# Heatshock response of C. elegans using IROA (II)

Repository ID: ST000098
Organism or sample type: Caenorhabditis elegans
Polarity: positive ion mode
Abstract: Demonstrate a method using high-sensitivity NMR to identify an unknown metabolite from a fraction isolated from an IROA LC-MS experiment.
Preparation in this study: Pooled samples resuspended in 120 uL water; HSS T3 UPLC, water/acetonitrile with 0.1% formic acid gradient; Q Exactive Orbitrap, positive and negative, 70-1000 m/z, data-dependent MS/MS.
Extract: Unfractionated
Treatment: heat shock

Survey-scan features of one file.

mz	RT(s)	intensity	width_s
252.0868	525	3.0e6	3
167.1432	525	2.0e6	4
410.2303	525	1.2e7	4
427.2874	525	1.0e7	4
411.2337	525	1.0e7	4
426.2839	525	8.7e6	4
428.2907	525	8.3e6	4
425.2806	525	5.8e6	4
412.2369	525	4.7e6	4
252.2635	525	4.5e6	4
251.2602	525	3.4e6	4
240.2232	525	1.7e6	4
238.2166	526	5.8e6	4
239.2199	526	4.2e6	4
424.2773	526	3.1e6	4
250.2568	526	1.7e6	4
253.2669	526	4.3e6	4
423.2739	526	1.8e6	4
168.1384	528	5.5e6	3
299.1618	528	2.4e6	3
227.2199	528	1.8e6	3
89.5067	529	2.9e6	3
226.2165	529	2.4e6	3
398.2304	529	2.4e6	3
399.2337	529	2.1e6	3
258.2065	530	3.6e6	3
240.1958	530	2.7e6	3
587.3024	531	4.3e6	4
252.2321	531	3.7e6	4
253.2355	531	2.4e6	4
289.2010	531	1.8e6	5
424.2461	531	1.8e6	4
609.3761	531	1.7e6	4
425.2495	531	1.7e6	4
271.1904	531	1.7e6	6
586.2991	531	3.6e6	4
185.1538	533	5.2e6	3
89.5067	533	3.0e6	6
223.1694	535	1.9e6	6
89.5067	538	3.2e6	3
